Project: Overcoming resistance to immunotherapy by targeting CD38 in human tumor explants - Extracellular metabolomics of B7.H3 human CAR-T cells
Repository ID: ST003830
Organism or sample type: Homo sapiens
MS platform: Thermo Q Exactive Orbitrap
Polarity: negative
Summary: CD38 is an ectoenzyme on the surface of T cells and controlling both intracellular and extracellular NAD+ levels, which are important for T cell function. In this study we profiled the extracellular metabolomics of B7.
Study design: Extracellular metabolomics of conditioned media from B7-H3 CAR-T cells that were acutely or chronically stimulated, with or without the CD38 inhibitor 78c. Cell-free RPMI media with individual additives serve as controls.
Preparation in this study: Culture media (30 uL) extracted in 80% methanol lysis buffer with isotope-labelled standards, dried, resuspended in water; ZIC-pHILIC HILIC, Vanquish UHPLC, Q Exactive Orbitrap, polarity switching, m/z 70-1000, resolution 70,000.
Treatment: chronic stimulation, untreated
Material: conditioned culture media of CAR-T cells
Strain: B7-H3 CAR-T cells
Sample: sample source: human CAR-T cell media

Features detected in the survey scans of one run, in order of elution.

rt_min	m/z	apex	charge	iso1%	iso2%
17.73	186.972	5.7e5	-	-	-
17.73	93.861	5.4e5	-	-	-
17.73	82.973	5.2e5	-	-	-
17.73	99.746	4.5e5	-	-	-
17.73	83.725	3.7e5	-	-	-
17.73	73.727	3.0e5	-	-	-
17.75	749.763	2.4e6	-	-	-
17.75	931.192	2.2e6	-	-	-
17.75	754.419	2.0e6	3	110	-
17.75	580.311	1.9e6	2	84	-
17.75	323.904	1.6e6	-	-	-
17.75	692.783	1.5e6	-	-	-
17.75	874.049	1.5e6	-	-	-
17.75	643.797	1.4e6	-	-	-
17.75	782.078	1.2e6	-	-	-
17.75	183.983	1.2e6	-	-	-
17.75	972.683	1.1e6	-	-	-
17.75	919.700	1.1e6	-	-	-
17.75	720.767	1.0e6	-	-	-
17.75	165.973	9.6e5	-	-	-
17.75	648.452	9.2e5	-	-	-
17.75	646.789	9.0e5	-	-	-
17.75	984.675	8.6e5	-	-	-
17.75	82.087	8.3e5	-	-	-
17.75	82.085	7.8e5	-	-	-
17.75	474.847	6.4e5	-	-	-
17.75	434.855	6.3e5	-	-	-
17.75	100.218	5.6e5	-	-	-
17.75	417.893	5.4e5	-	-	-
17.75	752.759	5.0e5	-	-	-
17.75	331.893	4.6e5	-	-	-
17.75	360.892	3.7e5	-	-	-
17.77	760.755	2.7e6	-	-	-
17.77	866.719	2.4e6	-	-	-
17.77	270.928	2.4e6	-	-	-
17.77	838.394	2.3e6	-	-	-
17.77	895.704	1.9e6	-	-	-
17.77	648.118	1.9e6	-	-	-
17.77	271.937	1.8e6	-	-	-
17.77	951.190	1.8e6	2	81	-
17.77	803.070	1.8e6	3	78	-
17.77	91.639	1.7e6	-	-	-
17.77	335.397	1.7e6	-	-	-
17.77	311.929	1.6e6	-	-	-
17.77	378.885	1.6e6	-	-	-
17.77	932.695	1.5e6	-	-	-
17.77	454.351	1.3e6	-	-	-
17.77	896.038	1.3e6	-	-	-
17.77	387.878	1.2e6	-	-	-
17.77	468.854	1.1e6	-	-	-
17.77	917.700	1.1e6	-	-	-
17.77	354.892	1.0e6	-	-	-
17.77	944.358	9.5e5	-	-	-
17.77	880.716	8.8e5	-	-	-
17.77	705.772	8.2e5	-	-	-
17.77	931.358	7.5e5	-	-	-
17.77	102.990	5.9e5	-	-	-
17.77	85.751	5.2e5	-	-	-
17.78	825.060	2.3e6	-	-	-
17.78	860.384	2.1e6	-	-	-
17.78	683.776	1.8e6	-	-	-
17.78	898.708	1.7e6	-	-	-
17.78	719.096	1.7e6	-	-	-
17.78	838.728	1.3e6	-	-	-
17.78	205.965	1.3e6	-	-	-
17.78	376.887	1.1e6	-	-	-
17.78	940.692	9.9e5	-	-	-
17.78	222.926	6.5e5	-	-	-
17.78	211.952	5.0e5	-	-	-
17.78	93.859	4.9e5	-	-	-
17.78	481.855	4.5e5	-	-	-
17.78	97.526	4.4e5	-	-	-
17.78	262.918	4.1e5	-	-	-
17.78	97.524	3.9e5	-	-	-
17.80	162.965	1.9e6	-	-	-
17.80	334.874	1.5e6	-	-	-
17.80	527.328	1.3e6	2	48	-
17.80	314.918	9.7e5	-	-	-
17.80	865.725	8.1e5	-	-	-
17.80	482.870	6.4e5	-	-	-
17.80	139.994	6.2e5	-	-	-
17.80	87.974	5.8e5	-	-	-
17.82	732.427	2.3e6	-	-	-
17.82	389.876	1.9e6	-	-	-
17.82	185.975	6.5e5	-	-	-
17.82	392.854	6.4e5	-	-	-
17.82	540.818	5.9e5	-	-	-
17.82	162.982	4.4e5	-	-	-
17.82	162.904	4.4e5	-	-	-
17.84	189.942	2.0e6	-	-	-
17.84	590.813	1.2e6	-	-	-
17.84	315.401	9.2e5	-	-	-
17.84	254.928	6.8e5	-	-	-
17.84	306.921	3.8e5	-	-	-
17.86	878.712	2.1e6	-	-	-
17.86	343.896	1.4e6	-	-	-
17.86	334.912	1.3e6	-	-	-
17.86	190.943	1.0e6	-	-	-
17.86	188.930	5.4e5	-	-	-
17.86	163.994	4.1e5	-	-	-
17.88	162.954	1.6e6	-	-	-
17.88	228.922	1.4e6	-	-	-
17.88	81.015	3.2e5	-	-	-
17.90	190.954	1.9e6	-	-	-
17.90	614.301	6.8e5	-	-	-
17.92	400.839	1.5e6	-	-	-
17.92	808.060	5.1e5	-	-	-
17.94	228.943	1.4e6	-	-	-
17.94	694.763	1.1e6	-	-	-
17.94	641.282	5.9e5	-	-	-
17.94	122.963	4.5e5	-	-	-
17.94	568.803	4.2e5	-	-	-
17.94	141.981	3.0e5	-	-	-
17.96	204.970	1.3e6	-	-	-
17.96	694.264	6.7e5	-	-	-
17.96	372.893	4.1e5	-	-	-
17.96	489.564	2.8e5	-	-	-
17.98	799.728	2.0e6	1	43	-
17.98	832.713	1.8e6	-	-	-
17.98	905.693	1.6e6	-	-	-
17.98	852.712	1.6e6	-	-	-
17.98	885.697	1.1e6	-	-	-
17.98	662.775	1.1e6	-	-	-
17.98	958.676	9.1e5	-	-	-
17.98	674.269	9.1e5	2	113	-
17.98	794.731	9.0e5	-	-	-
17.98	737.417	9.0e5	-	-	-
17.98	843.384	8.7e5	-	-	-
17.98	938.677	8.6e5	-	-	-
17.98	724.086	8.5e5	-	-	-
17.98	759.410	8.3e5	-	-	-
17.98	688.766	7.3e5	-	-	-
17.98	727.250	7.2e5	2	94	-
17.98	900.694	5.8e5	-	-	-
17.98	715.759	4.1e5	-	-	-
17.98	702.095	3.0e5	-	-	-
17.98	162.974	3.0e5	-	-	-
17.98	478.856	2.8e5	-	-	-
17.99	746.745	2.6e6	1	19	-
17.99	356.374	1.3e6	-	-	-
17.99	830.051	6.3e5	-	-	-
17.99	880.694	5.4e5	-	-	-
17.99	568.302	5.0e5	-	-	-
17.99	788.221	4.8e5	-	-	-
17.99	780.234	4.6e5	-	-	-
17.99	821.722	4.3e5	-	-	-
17.99	131.082	3.3e5	-	-	-
18.01	461.836	2.6e6	-	-	-
18.01	681.754	2.5e6	1	18	-
18.01	500.823	1.8e6	-	-	-
18.01	595.784	1.7e6	1	19	-
18.01	409.356	1.4e6	-	-	-
18.01	787.719	1.3e6	-	-	-
18.01	754.733	1.2e6	-	-	-
18.01	376.370	1.1e6	-	-	-
18.01	534.813	9.9e5	-	-	-
18.01	670.761	9.7e5	-	-	-
18.01	807.715	9.5e5	-	-	-
18.01	124.040	9.2e5	-	-	-
18.01	621.286	8.9e5	2	92	-
18.01	924.682	8.3e5	-	-	-
18.01	860.699	6.4e5	-	-	-
18.01	913.680	6.0e5	-	-	-
18.01	774.729	5.6e5	-	-	-
18.01	100.989	4.8e5	-	-	-
18.01	514.817	4.4e5	-	-	-
18.01	462.338	4.0e5	-	-	-
18.01	736.737	3.1e5	-	-	-
18.01	162.905	2.9e5	-	-	-
18.03	701.749	1.7e6	-	-	-
18.03	575.788	1.7e6	-	-	-
18.03	648.767	1.6e6	1	38	-
18.03	668.763	1.4e6	-	-	-
18.03	232.924	6.0e5	-	-	-
18.03	496.825	5.5e5	-	-	-
18.03	649.268	4.7e5	-	-	-
18.03	606.788	4.1e5	-	-	-
18.03	629.272	4.0e5	-	-	-
18.03	322.886	3.5e5	-	-	-
18.03	173.957	2.9e5	-	-	-
18.03	896.667	2.6e5	-	-	-
18.03	678.751	2.5e5	-	-	-
18.03	200.957	2.5e5	-	-	-
18.05	95.985	2.6e6	-	-	-
18.05	856.676	2.4e6	-	-	-
18.05	342.882	1.7e6	-	-	-
18.05	469.823	1.7e6	1	29	-
18.05	962.640	1.3e6	-	-	-
18.05	302.890	1.2e6	-	-	-
18.05	709.737	1.0e6	-	-	-
18.05	689.741	1.0e6	1	39	-
18.05	795.706	7.6e5	-	-	-
18.05	417.343	6.6e5	-	-	-
18.05	770.707	5.9e5	1	42	-
18.05	542.800	5.8e5	-	-	-
18.05	143.035	4.5e5	-	-	-
18.05	364.361	4.0e5	-	-	-
18.05	550.787	3.9e5	-	-	-
18.05	150.962	2.9e5	-	-	-
18.05	823.689	2.8e5	-	-	-
